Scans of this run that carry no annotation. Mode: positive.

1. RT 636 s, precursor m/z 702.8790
strong (>30%): 430.9146 226.9514
medium (5-30%): 699.9703 699.5031 634.8809 566.8862 499.9070 498.8993 431.9151 362.9269 291.1543 271.0857 219.1385 158.9618

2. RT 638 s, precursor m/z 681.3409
strong (>30%): 678.5003 677.5059 661.4601 593.2806 549.2842 503.2380 480.2508 226.9494
medium (5-30%): 679.4998 679.4076 613.3541 594.2755 575.2625 467.2299

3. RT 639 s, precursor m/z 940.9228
strong (>30%): 522.5959
medium (5-30%): 937.2869 524.5986 523.5967 522.8478 521.5898 519.4068 498.9043 430.9006 399.8778 345.0166 330.9633 226.9536 158.9618

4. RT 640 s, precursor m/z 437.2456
strong (>30%): 435.3347 435.2853 434.3493 434.2433 431.3574 422.2706 371.1604 321.8782 320.8656 301.7903 253.8724 209.2269 179.1814 105.0672

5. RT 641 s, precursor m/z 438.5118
strong (>30%): 436.1163 409.9499 372.1931 371.1592 315.1454 306.0898 245.0681 233.1801 233.0737 215.2527 210.9002 207.1108 173.0987 173.0202

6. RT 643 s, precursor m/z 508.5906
strong (>30%): 506.5519 506.3560 442.3086 441.2966 440.1490 439.2408 437.2359 371.2415 352.8042 256.2579 226.9531 156.9827
medium (5-30%): 371.1569 200.0995

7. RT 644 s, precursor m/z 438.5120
strong (>30%): 436.5060 435.2595 416.7101 384.3383 381.2039 320.8667 302.9598 288.9198 265.2025 245.0488 242.2900 214.2553 166.9815 151.8041

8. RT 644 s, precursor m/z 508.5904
strong (>30%): 506.5663 506.3295 442.2962 441.2992 439.1463 323.7251 306.8882 275.1936 270.3122 259.1144 256.2988 232.0928 187.1483 111.0435

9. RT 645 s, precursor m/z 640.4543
strong (>30%): 638.6703 637.9514 430.9124 379.9126 359.2572 341.2165 301.1451 293.6800 233.0407 228.0257 226.9506 207.0969 158.9641 127.0410

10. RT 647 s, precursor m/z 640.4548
strong (>30%): 640.4468
medium (5-30%): 638.3586 637.4638 596.5020 575.4827 573.8436 439.1496 371.1666 365.2320 343.2205 248.2231 226.9467 203.1327 198.2186

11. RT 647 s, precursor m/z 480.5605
strong (>30%): 480.5538 442.3017 441.3003
medium (5-30%): 478.3022 477.3110 460.3234 433.3341 411.1134 381.3272 313.1795 284.3395 273.7642 228.2267 226.1239

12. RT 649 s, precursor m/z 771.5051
strong (>30%): 767.4796 566.8929 498.9057 430.9231 362.9301 226.9528 158.9634
medium (5-30%): 769.5532 768.5023 469.9602 424.6944 368.3542 242.9276 237.1646

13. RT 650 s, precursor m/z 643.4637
strong (>30%): 641.9438 641.4407 640.9490 640.4464
medium (5-30%): 640.6152 514.1520 449.2062 392.8690 306.1946 239.1013 233.8099 226.9498 199.0874 155.0959

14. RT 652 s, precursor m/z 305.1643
strong (>30%): 303.1456 303.0985 235.1306 216.0086

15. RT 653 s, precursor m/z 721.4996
strong (>30%): 719.8271 719.3450 718.8090 522.3129 521.3138 441.2500 441.1269 400.8181 226.9537
medium (5-30%): 696.1586 418.9328 286.9014 163.0729 122.0943

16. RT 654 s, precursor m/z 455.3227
strong (>30%): 455.3159
weak (<5%): 453.2896 453.2483 453.2147 452.7656 452.2943 419.2432 413.2619 320.8644 311.1112 289.0837 252.8786 175.0186 158.9668

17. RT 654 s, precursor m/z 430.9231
strong (>30%): 226.9535
medium (5-30%): 429.3172 428.2801 428.2174 361.2824 268.8072 227.9728 226.8182 206.0558 184.8995 159.9696 158.9621 149.0236 127.1466

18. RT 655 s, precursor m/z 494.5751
strong (>30%): 456.3262 455.3136 270.3177 226.9519
medium (5-30%): 463.2691 453.3269 452.3846 447.7696 439.3488 308.8161 305.1477 242.2858 239.2371 230.1213

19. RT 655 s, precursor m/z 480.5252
strong (>30%): 480.5194
medium (5-30%): 478.4937 478.3224 478.2822 477.3098 477.2277 442.3048 441.2951 268.9573 257.2750 236.2451 226.9506 158.9668 144.0737

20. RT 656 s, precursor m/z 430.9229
strong (>30%): 226.9530
medium (5-30%): 429.3696 429.3239 428.2333 227.9559 158.9639
weak (<5%): 429.2428 429.1655 362.9312 228.9519 149.0222

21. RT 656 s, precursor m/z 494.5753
strong (>30%): 455.3079 362.9305 318.7889 226.9510 184.8904
medium (5-30%): 492.3648 491.4308 469.7978 459.4532 442.4318 427.1522 178.1150 158.9642 156.9852

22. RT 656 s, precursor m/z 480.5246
strong (>30%): 441.2993 256.2649
medium (5-30%): 477.7774 477.3555 477.3127 474.3425 450.2440 442.3146 438.3971 437.3559 289.1846 262.7134 141.1665 129.9852

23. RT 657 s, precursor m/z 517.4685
strong (>30%): 515.3643 515.2985 503.3052 415.3159 226.9494 158.9635
medium (5-30%): 514.5358 496.8240 460.4386 442.2999 314.0294 242.9230 184.8895 119.0863

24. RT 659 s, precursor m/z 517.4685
strong (>30%): 515.7817 515.5450 515.4067 515.3624 515.2493 514.5354 483.0730 442.3018 335.0056 310.8400 243.9515 226.9514 165.0893 158.9638

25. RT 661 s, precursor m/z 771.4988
strong (>30%): 430.9123 226.9513
medium (5-30%): 768.3365 702.8662 634.8580 566.8965 499.9017 498.9025 453.3965 368.3488 362.9296 227.9611 174.9527 158.9654

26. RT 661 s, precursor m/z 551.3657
strong (>30%): 549.4071 548.3553 481.2579 455.3001 417.4355 413.1889 226.9490 198.1395 188.1606 184.1175 158.9609 144.0950 127.0343 123.1189

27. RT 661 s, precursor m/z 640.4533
strong (>30%): 637.4919 607.3841 577.4879 575.1450 569.3236 502.8296 371.1731 312.3162 283.2640 242.9266 226.9536 222.8995 151.1116 134.1041

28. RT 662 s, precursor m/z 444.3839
strong (>30%): 442.3068 441.2918
medium (5-30%): 442.2465 441.7696 441.5269 389.6906 376.1652 375.1970 362.2989 318.6957 243.9373 242.9131 226.9556 158.9635

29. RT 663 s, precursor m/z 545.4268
strong (>30%): 543.2785 542.5591 542.3116 507.8432 505.4823 481.2614 441.2951 359.8750 346.2484 260.2317 245.0148 187.0695 165.0840 117.1185

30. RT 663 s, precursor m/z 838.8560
strong (>30%): 226.9498
medium (5-30%): 752.4025 702.8583 666.5109 569.4266 568.8806 566.8851 438.5005 430.9133 401.1679 362.9362 294.9490 206.0350 158.9620

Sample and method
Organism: Cyanobacteria
MS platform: maXis
Preparation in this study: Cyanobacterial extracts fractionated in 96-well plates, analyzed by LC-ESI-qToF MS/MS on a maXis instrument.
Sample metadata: method: LC-ESI-qToF MS/MS, maXis
Study: Cyanobacteria
